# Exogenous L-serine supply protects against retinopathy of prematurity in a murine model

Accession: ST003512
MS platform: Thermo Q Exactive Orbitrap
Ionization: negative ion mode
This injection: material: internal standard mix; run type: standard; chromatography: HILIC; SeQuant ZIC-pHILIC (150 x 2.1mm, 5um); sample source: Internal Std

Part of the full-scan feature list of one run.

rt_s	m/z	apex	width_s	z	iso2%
334	208.926	5.0e4	19	-	-
334	99.001	4.8e4	15	-	-
335	119.993	3.0e6	16	1	7
335	313.930	4.7e4	24	-	-
336	235.952	9.0e4	24	-	-
338	82.029	1.4e5	13	-	-
339	106.060	1.1e5	8	-	-
339	107.055	4.9e4	59	-	-
340	106.019	9.4e4	7	-	-
344	106.059	1.1e5	9	-	-
346	82.029	1.6e5	105	-	-
351	106.060	1.1e5	44	-	-
355	149.045	1.2e5	91	-	-
355	111.019	6.4e4	5	-	-
355	120.019	6.3e4	96	-	-
355	138.030	4.5e4	11	-	-
355	135.030	4.5e4	11	-	-
367	135.030	4.4e4	15	-	-
369	106.059	9.4e4	38	-	-
371	76.969	7.8e5	810	-	-
380	135.030	4.6e4	13	-	-
392	135.030	4.5e4	58	-	-
410	106.020	7.8e4	13	-	-
419	89.023	4.0e5	16	1	-
419	106.020	6.4e4	11	-	-
423	106.060	8.1e4	13	-	-
431	106.059	7.1e4	12	-	-
435	106.020	7.1e4	16	-	-
438	106.060	6.6e4	9	-	-
439	173.094	8.1e4	17	-	-
439	106.020	7.7e4	9	-	-
439	120.019	4.6e4	79	-	-
440	174.098	1.1e6	17	-	-
442	348.063	1.2e5	17	1	6
460	128.034	2.3e5	14	1	-
462	134.048	7.0e5	14	-	-
462	308.013	4.4e4	12	-	-
464	106.020	5.0e4	8	-	-
476	127.075	4.7e4	14	-	-
483	137.103	9.2e5	15	-	-
483	311.069	6.1e4	18	-	-
491	154.946	8.9e5	154	-	-
491	174.953	8.4e4	154	-	-
492	172.957	1.7e6	155	-	-
492	196.993	2.2e5	154	1	6
492	105.935	1.7e5	75	-	-
492	292.891	9.7e4	159	-	-
492	155.946	7.4e4	153	-	-
492	194.867	7.3e4	52	-	-
492	107.933	7.0e4	79	-	-
492	310.901	5.7e4	78	-	-
498	173.956	1.3e5	162	1	-
499	156.943	4.6e4	134	-	-
500	134.035	9.6e4	31	-	-
502	149.046	4.9e4	27	-	-
503	194.939	8.8e4	168	-	-
503	196.866	6.0e4	74	-	-
504	171.066	9.4e4	34	1	-
504	166.053	5.0e4	172	-	-
511	311.069	4.3e4	14	-	-
512	137.103	7.7e5	14	-	-
515	115.002	1.2e5	10	-	-
515	109.941	5.6e4	11	-	-
517	135.944	7.7e5	11	1	36
517	184.937	6.1e4	11	-	-
517	224.877	5.1e4	11	-	-
518	328.022	1.5e5	11	1	10
519	154.056	6.0e5	12	-	-
522	214.832	4.3e4	9	-	-
525	123.901	4.8e5	44	-	-
525	125.899	1.7e5	37	-	-
525	127.896	5.1e4	37	-	-
527	286.911	1.6e5	15	-	-
527	129.018	1.1e5	10	1	-
527	288.908	6.6e4	15	-	-
529	208.933	9.4e5	15	-	-
529	210.930	3.7e5	15	-	-
529	167.835	3.6e5	12	-	-
529	250.981	1.2e5	14	-	-
529	136.862	1.2e5	12	-	-
529	92.927	8.2e4	10	-	-
529	209.933	7.8e4	14	1	37
529	125.898	7.5e4	48	-	-
529	252.978	5.0e4	14	-	-
529	96.969	4.7e4	10	-	-
530	132.866	5.7e5	14	-	-
530	134.864	4.5e5	8	-	-
530	169.833	4.4e5	11	-	-
530	94.924	5.2e4	10	-	-
532	171.830	1.6e5	11	-	-
548	212.834	6.0e4	49	-	-
550	214.832	5.8e4	47	-	-
554	135.029	7.3e4	21	-	-
557	191.055	1.1e5	11	1	-
557	107.043	9.7e4	26	1	-
569	132.867	9.8e4	18	-	-
579	203.833	4.6e4	147	-	-
587	165.018	4.7e6	8	1	1
587	121.028	2.0e6	8	1	-
590	122.084	4.0e5	14	-	-
594	190.093	1.6e6	14	-	-
594	212.075	1.6e5	15	-	-
594	364.058	1.3e5	13	1	6
594	189.089	1.1e5	13	-	-
594	403.176	5.9e4	11	-	-
594	122.035	5.8e4	20	-	-
614	195.050	1.5e5	136	1	-
629	114.935	2.5e5	57	-	-
632	156.943	5.9e4	110	-	-
635	194.939	1.3e5	88	-	-
636	172.957	2.1e6	197	-	-
636	154.946	1.1e6	197	-	-
636	292.891	1.0e5	99	-	-
636	155.946	9.8e4	150	-	-
637	232.924	3.2e5	170	-	-
637	173.956	1.9e5	194	1	4
637	134.972	5.2e4	74	-	-
639	145.051	5.4e4	22	-	-
644	196.993	3.0e5	196	-	-
647	120.068	4.0e5	12	-	-
648	147.029	8.4e4	12	1	-
648	267.071	4.6e4	8	-	-
651	107.933	1.1e5	1005	-	-
654	174.953	1.2e5	194	-	-
656	194.867	9.9e4	318	-	-
656	310.901	6.8e4	151	-	-
656	156.943	5.1e4	85	-	-
658	196.866	8.8e4	162	-	-
658	117.018	5.1e4	8	-	-
660	203.975	3.3e5	8	-	-
665	152.985	4.5e4	7	-	-
674	152.058	1.7e6	10	-	-
674	134.048	1.8e5	10	-	-
674	146.045	1.7e5	8	1	-
674	107.065	1.5e5	8	-	-
674	174.040	1.1e5	10	-	-
674	151.055	5.4e4	10	-	-
680	137.039	1.3e6	11	-	-
680	132.029	4.3e5	10	1	-
680	92.046	1.1e5	10	-	-
680	124.006	7.3e4	14	-	-
680	159.021	5.7e4	11	-	-
681	105.935	2.6e5	814	-	-
681	114.935	2.4e5	13	-	-
689	134.048	1.0e5	8	-	-
695	123.060	5.9e5	15	-	-
695	297.026	1.0e5	15	-	-
702	114.935	2.2e5	16	-	-
705	107.035	6.8e5	35	-	-
705	109.039	2.0e5	32	1	-
705	132.055	1.6e5	32	1	2
705	145.051	1.3e5	31	1	-
705	91.029	1.2e5	32	-	-
705	163.061	9.6e4	32	1	-
705	148.050	7.3e4	32	1	-
705	92.024	7.2e4	31	-	-
705	120.055	6.8e4	32	-	-
705	81.045	6.0e4	93	-	-
705	186.077	5.3e4	32	-	-
705	82.040	5.0e4	28	-	-
705	110.035	4.8e4	63	-	-
706	133.013	4.5e5	45	1	1
706	121.051	1.0e5	31	-	-
706	122.035	7.6e4	28	-	-
706	136.050	6.5e4	32	-	-
706	134.035	5.3e4	32	-	-
706	150.066	4.6e4	36	-	-
708	194.939	1.0e5	45	-	-
719	233.923	4.7e4	39	-	-
722	166.982	1.7e5	199	-	-
722	92.046	1.3e5	10	-	-
730	341.108	4.2e5	10	1	2
730	145.061	1.7e5	11	1	-
730	126.904	6.2e4	416	-	-
733	116.927	2.0e5	133	-	-
734	194.905	1.5e5	120	-	-
734	439.085	4.8e4	10	-	-
734	183.999	4.5e4	148	-	-
737	138.969	9.0e4	10	-	-
740	234.913	5.3e5	19	-	-
740	252.923	4.3e5	14	-	-
740	312.890	1.5e5	14	1	8
740	330.901	8.8e4	14	1	11
740	340.202	6.9e4	40	-	-
740	163.072	4.8e4	6	-	-
741	174.946	1.3e6	33	-	-
746	176.935	3.3e5	7	-	-
747	356.861	4.8e4	29	-	-
750	296.868	9.4e4	25	-	-
750	374.846	7.1e4	27	1	-
750	314.904	5.7e4	26	-	-
751	194.945	6.5e5	25	-	-
751	236.902	5.3e5	26	-	-
751	314.879	3.9e5	26	-	-
751	334.879	2.4e5	22	1	-
751	163.072	1.2e5	29	-	-
751	216.927	1.0e5	32	-	-
751	394.845	9.4e4	23	-	-
751	292.923	7.4e4	22	-	-
751	409.145	4.5e4	24	1	-
751	255.912	4.3e4	26	-	-
752	78.958	2.1e6	29	-	-
752	254.912	9.3e5	26	-	-
752	176.935	4.4e5	18	-	-
752	423.160	4.4e4	26	1	-
754	96.968	2.7e6	29	-	-
755	274.871	4.4e4	29	-	-
758	196.894	9.4e4	29	-	-
763	133.013	6.3e4	9	-	-
763	108.041	6.2e4	11	-	-
766	88.987	7.3e4	16	-	-
768	194.936	2.0e5	26	-	-
768	270.924	6.7e4	7	-	-
768	348.902	4.5e4	10	-	-
770	96.976	2.0e5	6	-	-
770	254.903	1.8e5	20	-	-
770	216.918	7.2e4	6	-	-
771	96.941	2.5e5	8	-	-
771	236.892	6.0e4	20	-	-
773	97.958	1.5e5	18	-	-
774	96.959	2.5e7	18	1	5
774	194.926	6.6e6	15	1	8
774	106.040	1.9e6	99	-	-
774	131.035	2.2e5	8	-	-
774	90.009	1.1e5	6	-	-
774	157.051	9.8e4	15	-	-
774	130.040	9.1e4	7	-	-
774	171.066	8.9e4	8	-	-
774	133.051	8.5e4	8	-	-
774	118.941	8.5e4	19	-	-
774	176.916	8.3e4	15	-	-
774	236.883	8.0e4	15	-	-
774	195.926	7.9e4	15	-	-
774	118.040	7.5e4	18	-	-
774	159.066	6.4e4	16	-	-
774	105.045	6.3e4	18	-	-
774	162.066	4.8e4	7	-	-
774	147.066	4.6e4	59	-	-
774	172.061	4.5e4	11	-	-
777	96.976	2.2e5	10	-	-
777	196.884	5.1e4	16	-	-
778	175.936	7.9e4	20	-	-
778	259.838	5.4e4	16	-	-
780	96.941	2.8e5	4	-	-
780	114.935	1.8e5	18	-	-
780	79.956	1.3e5	18	-	-
780	194.877	5.3e4	8	-	-
781	216.908	4.5e5	16	-	-
781	96.976	2.9e5	9	-	-
781	254.893	6.5e4	15	-	-
781	232.882	6.0e4	16	-	-
781	336.858	5.9e4	16	-	-
781	194.976	5.2e4	8	-	-
782	96.941	2.5e5	7	-	-
782	194.878	4.5e4	16	-	-
784	174.936	1.6e6	22	-	-
784	156.925	6.1e4	20	-	-
786	114.935	1.4e5	8	-	-
786	252.914	1.3e5	16	-	-
788	270.924	9.8e4	15	-	-
788	348.902	5.0e4	19	1	-
789	254.912	8.2e4	25	-	-
790	140.010	4.8e5	14	1	1
792	88.987	5.0e5	14	1	-
793	217.988	5.7e4	18	-	-
796	133.013	4.6e4	94	-	-
799	163.072	7.0e4	63	-	-
800	174.946	7.1e5	43	-	-
801	96.976	6.9e4	10	-	-
803	131.035	5.9e4	28	-	-
807	234.913	3.4e5	41	-	-
807	312.890	1.2e5	40	-	-
807	330.901	7.3e4	37	-	-
808	252.923	3.0e5	41	-	-
817	183.999	4.9e4	90	1	-
822	611.144	1.7e5	10	1	6
822	305.068	4.3e4	8	2	-
826	191.018	6.0e5	43	1	-
829	194.939	4.8e4	26	-	-
829	111.007	4.6e4	41	-	-
847	131.035	6.2e4	7	-	-
851	328.045	1.6e5	10	1	-
855	114.935	1.8e5	102	-	-
861	194.939	6.9e4	35	-	-
862	195.050	6.9e4	211	-	-
877	126.904	7.5e4	132	-	-
891	76.969	7.8e5	77	-	-
898	240.870	4.5e4	10	-	-
904	112.936	5.0e5	15	-	-
905	94.996	4.3e4	22	-	-
912	116.927	8.8e5	67	-	-
912	194.905	7.8e5	70	-	-
912	195.905	9.5e4	69	1	-
912	272.882	6.2e4	22	-	-
913	117.927	7.8e4	61	-	-
917	94.963	4.4e4	17	-	-
919	237.907	4.5e4	12	-	-
928	131.035	8.8e4	57	-	-
932	114.935	1.6e5	456	-	-
935	94.962	4.4e4	11	-	-
944	195.905	6.8e4	28	-	-
944	94.963	4.6e4	23	-	-
945	320.061	4.3e5	8	1	-
945	302.051	2.0e5	8	-	-
945	240.050	6.2e4	8	1	-
945	342.043	5.8e4	8	1	-
978	154.946	1.5e6	168	-	-
978	232.924	4.6e5	151	-	-
979	233.923	6.3e4	151	-	-
981	292.891	1.5e5	150	-	-
983	94.996	4.7e4	29	-	-
985	155.946	1.2e5	161	-	-
987	173.956	2.5e5	164	1	-
989	174.953	1.7e5	164	-	-
989	310.901	9.8e4	151	-	-
989	134.972	4.3e4	156	-	-
990	172.957	2.9e6	168	-	-
990	196.993	3.5e5	165	-	-
990	94.962	4.5e4	16	-	-
993	194.939	1.1e5	135	-	-
993	156.943	7.3e4	151	-	-
994	166.982	2.5e5	168	-	-
997	163.061	7.4e4	127	-	-
1000	312.890	9.6e4	7	-	-
1000	330.901	6.2e4	7	-	-
1003	191.018	2.7e5	24	1	-
1003	238.823	1.3e5	7	-	-
1003	282.855	1.1e5	24	-	-
1003	137.939	5.7e4	22	-	-
1003	215.837	4.6e4	713	-	-
1004	311.168	8.3e5	31	1	-
1004	325.183	7.2e5	31	1	5
1004	339.199	5.0e5	27	1	4
1004	297.152	3.0e5	30	-	-
1004	276.847	1.1e5	19	-	-
1004	472.823	5.6e4	12	-	-
1005	238.891	2.0e7	12	1	2
1005	316.868	2.0e6	8	-	-
1005	158.924	7.4e5	15	-	-
1005	260.873	7.2e5	22	-	-
1005	394.845	5.7e5	11	1	7
1005	298.858	5.1e5	8	-	-
1005	78.958	3.3e5	21	-	-
1005	118.941	3.2e5	9	-	-
1005	376.835	3.1e5	9	1	6
1005	478.790	2.1e5	8	-	-
1005	174.936	1.5e5	11	-	-
1005	500.772	9.9e4	9	-	-
1005	317.868	7.3e4	8	-	-
1005	318.865	5.6e4	8	-	-
1005	268.855	5.4e4	15	-	-
1005	249.875	4.7e4	15	-	-
1005	522.754	4.4e4	9	-	-
1007	135.944	1.5e5	22	-	-
1007	195.905	6.2e4	104	-	-
1008	106.040	1.3e6	126	1	2
1008	107.035	5.1e5	55	1	-
1008	131.035	1.2e5	24	1	14
1008	132.055	1.1e5	38	1	-
1008	145.051	1.0e5	124	1	-
1008	91.029	7.9e4	56	-	-
1008	122.035	7.2e4	27	-	-
1008	121.051	6.3e4	55	-	-
1008	148.050	6.2e4	126	-	-
1008	90.009	5.6e4	9	-	-
1008	133.051	4.9e4	79	-	-
1008	120.055	4.8e4	35	-	-
1008	118.040	4.7e4	24	-	-
1008	130.040	4.5e4	26	-	-
1009	96.959	8.4e5	20	-	-
1009	136.050	5.3e4	124	-	-
1009	298.155	5.1e4	31	-	-
1009	92.024	5.1e4	60	-	-
1009	186.077	4.3e4	37	-	-
1011	157.051	4.7e4	64	-	-
1012	109.039	1.6e5	56	-	-
1013	96.968	1.9e5	49	-	-
1015	238.822	4.7e4	9	-	-
1016	174.946	7.1e5	15	-	-
1016	234.913	3.3e5	16	-	-
1016	252.923	3.1e5	16	-	-
1016	330.901	6.0e4	16	1	17
1017	312.890	1.0e5	16	1	9
1017	336.897	6.1e4	28	1	15
1027	94.996	4.8e4	26	-	-
1030	94.963	4.5e4	11	-	-
1041	94.962	4.9e4	25	-	-
1045	76.969	9.2e5	170	-	-
1056	94.996	4.8e4	5	-	-
1056	94.963	4.4e4	7	-	-
1067	134.035	4.5e4	127	-	-
1093	329.029	6.6e4	10	1	-
1098	94.963	5.1e4	5	-	-
1102	94.962	4.4e4	6	-	-
1104	94.996	5.2e4	6	-	-
1109	94.996	5.3e4	26	-	-
1112	132.055	7.7e4	34	-	-
1117	120.015	5.6e4	359	-	-
1127	94.962	5.1e4	11	-	-
1135	94.963	5.3e4	11	-	-
